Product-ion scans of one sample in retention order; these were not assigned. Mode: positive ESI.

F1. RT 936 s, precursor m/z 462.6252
138.039 7
175.087 7
176.171 6
192.112 19
193.116 14
194.103 6
204.157 7
210.120 32
211.141 9
222.113 14
252.258 27
253.268 9
384.390 12
416.409 8
426.328 9
443.348 7
444.407 100
445.340 17

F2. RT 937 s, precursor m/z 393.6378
134.111 14
155.034 7
195.108 9
199.129 14
211.036 9
213.091 8
241.277 6
267.169 10
268.139 100
269.140 51
279.108 6
323.173 19
335.201 8
335.380 6
335.830 8
349.127 11
375.284 17
377.239 17

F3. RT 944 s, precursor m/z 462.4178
176.054 8
192.132 17
193.117 11
202.100 15
204.084 11
210.103 32
220.111 17
246.156 10
318.248 8
377.186 9
418.307 9
425.338 10
426.287 11
442.347 99
443.365 100
444.311 50
444.528 11
445.406 19

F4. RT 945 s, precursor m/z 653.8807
224.897 7
232.147 8
244.178 7
309.209 13
313.119 54
317.186 9
328.901 7
329.103 32
330.189 20
341.397 8
371.216 100
372.144 12
372.334 9
435.116 7
503.209 10
611.240 12
624.303 20
635.316 14

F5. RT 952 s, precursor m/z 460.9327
135.004 22
210.071 28
221.003 23
245.794 19
255.240 20
305.074 28
318.307 39
336.959 19
345.263 18
362.324 33
377.067 20
397.178 18
441.218 38
442.293 96
442.430 22
443.380 63
444.369 100
445.261 18

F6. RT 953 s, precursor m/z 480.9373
254.275 21
283.178 5
325.184 20
326.146 2
341.279 3
355.186 100
356.180 22
434.377 3
435.280 2
453.273 6
454.252 3
462.373 52
463.423 16
464.308 3

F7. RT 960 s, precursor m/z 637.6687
237.126 7
295.120 33
296.136 8
297.126 13
355.135 65
422.210 6
477.398 7
481.334 6
505.365 7
513.237 8
519.269 28
520.337 6
553.237 12
577.390 100
577.641 20
578.423 35
579.264 11
619.440 12

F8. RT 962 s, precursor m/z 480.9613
239.052 39
254.235 30
255.240 12
283.059 61
325.172 26
355.118 98
379.328 11
380.303 11
390.178 12
416.394 17
434.489 12
435.307 39
445.302 25
448.387 15
462.363 100
463.374 31
464.396 22
465.260 29

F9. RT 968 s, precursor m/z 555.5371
327.168 3
371.134 4
461.320 22
462.340 5
519.400 100
520.350 16
521.306 6

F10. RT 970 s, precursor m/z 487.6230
236.210 6
261.040 6
305.114 12
306.151 7
315.051 15
315.261 7
344.185 7
398.179 8
433.085 4
441.315 11
442.251 4
445.211 100
446.272 16
446.683 5
447.117 10
468.438 5
469.072 5
470.421 9

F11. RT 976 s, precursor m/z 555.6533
293.084 3
323.330 5
327.163 4
371.161 7
461.354 23
462.324 4
463.565 5
469.147 3
477.305 4
483.140 7
499.241 3
511.313 3
519.385 100
519.823 4
520.353 41
528.480 4
536.471 19
537.349 9

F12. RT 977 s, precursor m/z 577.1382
195.990 4
237.113 9
253.073 19
295.163 41
296.173 7
302.147 3
326.178 3
406.099 3
441.147 5
475.226 4
533.180 7
533.380 5
535.355 100
536.393 43
537.322 5
559.334 3
560.376 4
575.337 68

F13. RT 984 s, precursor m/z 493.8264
269.094 15
381.224 100
382.256 22

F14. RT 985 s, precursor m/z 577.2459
195.046 5
199.053 5
237.010 6
253.079 12
295.128 30
296.087 12
326.085 7
388.334 5
393.123 12
398.991 5
531.278 9
533.079 5
535.377 61
536.354 19
537.302 7
557.481 9
568.267 5
575.325 100

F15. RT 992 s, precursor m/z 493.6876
135.991 11
183.054 12
229.240 12
259.959 11
269.041 19
381.210 100
382.110 18
382.332 12
405.243 12
413.303 14
426.241 11
427.178 11
430.313 13
437.116 24
448.901 16
449.215 36
462.399 18
475.361 13

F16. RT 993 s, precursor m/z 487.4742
209.078 8
244.110 4
305.117 18
306.094 4
315.161 11
316.065 4
365.178 4
375.304 7
430.238 5
441.340 4
445.205 100
445.388 13
446.224 17
447.085 5
454.334 5
459.116 7
468.365 8
471.133 6

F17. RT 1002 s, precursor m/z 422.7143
134.113 34
135.129 3
148.125 9
195.018 3
296.162 6
308.224 2
322.197 10
336.246 100
337.265 40
338.224 5
350.300 10
351.272 4
364.266 3
365.184 4
377.245 4

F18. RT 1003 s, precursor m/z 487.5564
162.928 12
211.034 8
305.122 30
306.175 5
315.003 22
319.297 7
335.150 4
341.029 6
363.678 4
367.311 4
388.397 6
427.178 5
429.272 6
441.228 12
443.205 10
445.186 100
446.238 19
471.154 4

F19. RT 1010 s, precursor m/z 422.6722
134.115 9
148.096 11
162.117 2
195.114 3
296.265 3
322.211 8
323.208 5
336.231 100
337.222 38
338.359 4
350.256 15
351.240 8
364.374 2
365.302 2

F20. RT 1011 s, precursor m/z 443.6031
261.082 100
263.147 16
271.119 31
299.210 15
331.062 15
337.063 84
339.114 26
377.053 17
385.209 15
397.166 21
397.426 17
397.898 24
398.842 26
399.177 14
403.209 17
425.298 18
426.303 14
428.263 23

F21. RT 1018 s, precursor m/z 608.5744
239.178 21
261.147 24
283.271 17
295.122 19
297.272 23
354.997 100
389.335 26
429.210 63
451.210 19
519.381 31
526.928 19
529.209 21
531.437 24
549.210 44
565.275 30
589.929 26
591.249 30
599.793 20

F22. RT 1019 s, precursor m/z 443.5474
194.976 35
220.834 32
261.069 46
261.990 43
264.053 35
270.987 100
272.085 32
322.303 87
327.116 40
339.209 34
344.991 47
352.334 34
359.148 30
399.179 86
400.210 65
403.270 31
425.214 89
427.214 75

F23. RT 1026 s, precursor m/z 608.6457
228.053 35
268.988 100
283.272 35
291.084 34
349.117 58
355.009 93
358.241 61
381.309 39
386.234 69
393.272 52
440.022 57
449.053 38
495.147 85
519.316 46
537.303 55
551.272 38
589.410 41
591.414 63

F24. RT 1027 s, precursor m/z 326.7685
131.076 5
181.147 5
184.208 8
186.214 100
194.928 5
196.116 12
213.178 7
259.053 10
273.209 21
281.209 6
284.209 5
286.959 7
291.116 6
293.178 6
298.995 10
306.209 15
308.271 5
310.365 10

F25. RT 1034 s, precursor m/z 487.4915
234.178 3
240.903 5
249.022 4
305.105 17
315.216 14
316.148 9
318.178 5
369.335 9
370.147 4
371.209 5
405.151 4
429.462 6
441.028 7
441.329 8
443.119 5
445.246 100
446.212 10
471.282 11

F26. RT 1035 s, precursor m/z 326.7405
105.022 9
108.115 8
158.983 7
182.989 5
186.203 100
187.184 20
190.803 12
244.834 6
258.084 15
266.209 5
272.070 17
279.147 9
282.268 18
285.085 15
292.998 11
293.148 8
319.178 9
325.240 6

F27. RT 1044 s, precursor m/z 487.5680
190.178 4
305.092 23
306.165 6
315.206 10
367.269 6
370.147 5
394.178 4
424.117 5
441.208 12
442.283 9
443.289 6
445.232 100
446.233 19
447.121 5
468.265 7
471.389 11
478.741 9
479.182 6

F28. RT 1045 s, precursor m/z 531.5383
320.276 22
349.157 100
359.127 24
376.116 21
383.022 16
398.055 18
412.710 36
451.309 28
469.431 27
485.171 16
487.397 29
488.428 21
489.227 39
495.272 18
500.490 24
503.397 16
512.417 21
513.409 18

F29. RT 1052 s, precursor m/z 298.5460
159.053 100
187.022 34
199.990 37
231.022 98
237.147 46
263.176 27
268.240 35
279.173 6

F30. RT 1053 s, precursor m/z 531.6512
321.023 19
349.166 90
350.129 26
359.116 17
411.283 43
412.366 17
452.126 21
485.091 32
485.319 29
486.179 31
487.127 35
489.173 23
489.360 26
490.224 15
503.741 17
512.431 100
513.309 45
515.375 18

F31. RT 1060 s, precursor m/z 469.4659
299.199 37
300.286 63
327.173 43
328.227 38
328.707 27
329.134 29
335.124 30
337.156 35
339.208 100
340.173 45
385.135 35
391.266 38
413.707 32
415.361 25
420.197 55
427.256 58
427.800 31
434.257 45

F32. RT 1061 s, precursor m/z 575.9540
203.207 46
209.004 71
263.197 100
276.212 59
319.110 63
319.296 74
397.380 49
405.257 49
461.261 100
474.460 71
501.348 86
519.553 51
523.900 50
531.273 97
534.429 64
535.334 49
558.416 69
559.892 52

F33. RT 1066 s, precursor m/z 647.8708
235.039 10
236.077 4
273.028 5
291.032 11
292.064 5
329.140 12
347.131 12
348.093 3
367.101 2
385.193 41
386.141 6
403.176 4
441.250 100
442.234 27
443.185 4
535.264 6
591.345 51
592.336 13

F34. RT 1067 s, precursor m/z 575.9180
163.186 59
237.185 69
264.025 83
313.200 75
319.220 100
345.990 48
374.274 73
393.043 52
393.249 67
455.310 50
461.148 48
488.073 51
496.303 47
528.994 63
529.862 85
548.273 71
552.851 63
558.444 64

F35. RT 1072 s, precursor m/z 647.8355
235.066 11
291.104 12
311.194 4
329.189 17
330.163 5
347.152 18
348.138 4
385.190 33
386.169 9
423.115 4
441.268 100
442.256 24
535.255 6
536.321 4
591.315 49
592.279 11
592.461 4
638.591 5

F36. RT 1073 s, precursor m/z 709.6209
447.094 6
489.173 5
521.163 3
531.461 3
571.140 3
608.353 3
631.408 3
637.262 3
639.235 4
653.257 26
654.233 8
655.240 4
663.408 19
664.309 3
693.289 100
694.274 52
695.264 47
707.386 7

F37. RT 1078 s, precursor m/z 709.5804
447.211 3
487.198 5
597.866 3
637.089 3
653.243 17
654.227 9
655.255 7
661.490 4
663.544 9
664.299 5
664.750 3
686.445 3
693.255 100
694.212 30
694.389 10
695.230 61
695.544 3
707.503 3

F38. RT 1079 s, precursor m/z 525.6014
218.865 12
327.160 10
338.991 16
388.813 13
392.772 17
400.678 10
445.239 100
446.328 37
447.236 14
463.243 10
466.991 9
476.959 10
479.170 21
480.250 11
480.742 17
502.241 11
505.711 9
523.149 15

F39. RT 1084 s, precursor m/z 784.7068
429.178 35
569.136 49
589.123 34
599.456 32
641.178 32
648.444 58
667.355 39
737.384 40
738.346 100
742.323 39
743.484 31
747.274 34
751.178 36
757.710 46
761.830 37
766.300 67
776.865 45
780.024 41

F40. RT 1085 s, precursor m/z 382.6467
283.029 13
284.073 100
285.055 18
292.928 7
301.365 12
301.906 13
302.861 21
303.217 17
304.015 10
304.691 9
305.199 7
305.805 8
306.940 6
308.047 10
312.229 6
326.874 14
327.130 10
328.051 10

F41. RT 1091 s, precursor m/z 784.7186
395.741 24
434.241 40
653.337 39
658.397 45
669.024 30
683.803 29
685.303 33
701.149 43
709.584 27
714.992 52
725.053 27
736.741 33
738.398 32
747.585 25
761.902 100
764.303 41
766.244 30
766.522 29

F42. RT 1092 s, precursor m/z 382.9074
197.178 11
222.991 14
283.046 83
283.741 12
284.051 62
285.096 27
301.834 100
302.765 12
303.037 12
303.803 24
304.111 22
305.059 9
307.025 9
308.346 19
336.210 24
350.022 12
362.335 11
364.116 13

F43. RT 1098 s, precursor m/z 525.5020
235.147 14
288.117 17
300.933 24
413.991 9
419.928 10
425.088 11
443.522 14
445.244 100
446.124 10
447.297 18
447.712 18
453.946 13
463.071 12
467.140 16
478.116 12
499.884 10
507.834 12
509.163 17

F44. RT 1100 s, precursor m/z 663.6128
218.056 15
350.116 10
414.241 10
495.236 26
496.181 14
528.241 17
543.267 81
549.296 36
551.235 100
552.268 38
553.235 12
607.324 84
608.333 45
613.741 12
614.373 11
620.252 17
646.648 10
647.302 16

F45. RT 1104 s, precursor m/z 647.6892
291.030 11
347.156 16
385.227 41
441.266 100
441.426 15
446.307 11
461.304 9
461.558 12
482.440 9
548.273 13
566.557 9
588.147 12
591.343 44
592.314 20
603.385 12
606.178 11
611.869 10
627.100 10

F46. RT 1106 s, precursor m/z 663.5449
336.197 6
430.178 7
475.459 7
495.316 12
496.236 15
501.124 9
543.304 100
543.440 23
544.363 35
549.331 7
551.227 40
552.200 24
553.235 6
607.316 47
608.297 28
621.250 12
622.539 10
641.492 7

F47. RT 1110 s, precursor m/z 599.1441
351.741 79
396.053 74
447.398 49
469.178 47
495.053 45
506.018 100
517.303 53
519.187 46
526.148 61
527.272 42
528.242 49
535.866 57
540.462 52
555.254 66
558.008 46
571.494 100
576.175 53
580.235 73

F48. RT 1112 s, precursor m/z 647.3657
329.177 44
385.057 46
386.137 34
441.261 100
507.405 30
527.357 51
530.179 46
532.834 31
566.277 82
568.369 52
591.282 41
600.616 55
601.401 35
609.678 37
618.278 56
622.893 58
626.867 31
627.782 31

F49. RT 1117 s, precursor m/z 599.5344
244.990 69
257.054 44
311.805 100
343.267 68
430.145 50
436.178 67
466.745 55
500.834 45
524.709 44
530.334 59
552.085 75
552.339 99
554.148 80
555.229 51
558.221 80
571.772 54
577.128 56
582.428 73

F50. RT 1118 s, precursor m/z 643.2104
423.209 45
468.209 45
523.960 64
543.050 76
544.155 44
560.928 60
569.085 60
580.241 66
581.168 59
581.684 71
590.242 62
598.147 57
598.647 75
599.135 100
618.739 62
626.178 43
627.211 48
641.367 63

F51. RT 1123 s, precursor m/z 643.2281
438.178 35
472.227 78
473.185 54
509.209 31
528.303 42
544.959 28
562.306 25
573.616 31
591.461 59
596.866 36
597.335 46
597.960 27
601.866 25
603.272 100
619.865 48
621.711 75
624.021 38
625.943 46

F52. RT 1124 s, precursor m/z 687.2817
290.053 71
348.209 35
456.148 34
459.803 31
483.002 62
487.147 52
554.209 71
557.303 30
587.525 32
588.991 37
595.804 30
600.022 30
605.336 44
642.242 31
676.367 39
685.277 71
685.465 35
687.285 100

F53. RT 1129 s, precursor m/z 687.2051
301.272 75
347.178 65
367.148 99
501.117 64
527.772 67
537.209 63
588.147 68
601.147 90
611.990 73
638.772 61
641.313 67
641.866 63
644.571 100
658.316 84
667.288 71
678.615 90
685.230 77
685.603 75

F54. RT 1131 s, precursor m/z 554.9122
325.980 43
327.225 58
348.241 54
385.960 83
454.240 41
455.139 91
456.303 46
482.741 35
494.204 35
496.709 44
499.210 34
501.240 50
509.773 77
511.179 37
519.054 59
527.804 75
538.104 100
544.335 73

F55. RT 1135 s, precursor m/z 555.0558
198.991 35
229.084 57
237.053 58
244.014 89
320.232 63
326.153 90
327.263 52
335.275 34
370.991 42
450.773 44
473.491 38
481.686 75
509.240 100
512.273 46
515.060 33
528.741 34
536.009 58
538.959 60

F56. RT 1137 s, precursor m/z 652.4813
197.022 59
244.109 64
316.115 39
438.964 42
440.203 100
552.709 46
554.541 67
560.524 39
573.877 40
577.959 60
583.178 70
592.147 35
605.740 30
613.469 45
614.647 49
618.840 32
634.085 66
635.163 76

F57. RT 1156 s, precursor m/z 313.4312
111.054 59
139.168 12
185.084 88
221.112 13
227.868 31
237.178 76
257.276 74
283.740 100

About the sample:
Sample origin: Fungi
Acquired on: amaZon X
Preparation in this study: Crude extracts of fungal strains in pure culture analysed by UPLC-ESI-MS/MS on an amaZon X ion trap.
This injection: setting: root endosphere isolate; material: crude extract of pure fungal culture; method: UPLC-ESI-MS/MS, amaZon X
Title: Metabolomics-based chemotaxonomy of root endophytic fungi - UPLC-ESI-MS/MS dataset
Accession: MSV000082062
